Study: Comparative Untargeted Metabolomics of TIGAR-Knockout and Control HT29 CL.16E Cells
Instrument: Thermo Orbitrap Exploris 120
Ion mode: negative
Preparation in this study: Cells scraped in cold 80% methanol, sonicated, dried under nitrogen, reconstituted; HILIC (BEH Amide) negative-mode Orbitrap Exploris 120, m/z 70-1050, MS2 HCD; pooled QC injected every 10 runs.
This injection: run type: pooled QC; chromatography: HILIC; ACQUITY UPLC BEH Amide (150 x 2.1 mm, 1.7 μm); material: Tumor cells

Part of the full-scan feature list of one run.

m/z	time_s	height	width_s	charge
125.9000	2	5.6e6	1	-
203.8689	2	1.2e7	1	-
205.8671	2	1.1e7	1	-
214.8326	2	9.6e6	1	-
123.9021	2	8.9e6	1	-
212.8347	2	7.8e6	1	1
94.9806	2	8.8e6	1	-
114.9363	2	8.6e6	1	-
182.9641	2	1.9e7	1	-
184.9612	2	6.3e6	1	-
283.2643	3	1.3e7	2	1
248.9732	3	2.6e8	1	1
112.9856	3	6.2e7	1	1
85.9996	3	1.7e7	1	-
346.8710	3	1.7e7	1	-
118.9926	3	1.4e7	1	-
348.8687	3	1.3e7	1	-
311.1687	3	1.2e7	1	1
325.1844	3	1.1e7	2	1
105.9604	3	1.1e7	1	-
337.9061	3	1.1e7	1	-
162.9824	3	7.2e6	1	-
339.9034	3	5.6e6	1	-
84.9907	3	5.4e6	1	-
161.9136	3	2.3e7	1	-
202.0788	3	1.9e7	2	1
134.8947	3	7.8e6	2	-
115.9207	3	6.0e6	1	-
116.9286	3	1.1e8	2	1
117.9287	3	1.3e7	1	1
216.8538	3	1.1e7	1	-
255.2330	3	1.0e7	4	1
114.9341	4	5.8e6	1	-
94.9806	4	9.6e6	2	-
585.3434	4	7.1e7	1	1
648.3391	4	1.1e7	1	1
114.9360	4	6.4e6	1	-
621.3200	5	7.7e6	1	1
583.3278	5	6.9e6	1	1
182.9641	5	7.8e7	7	1
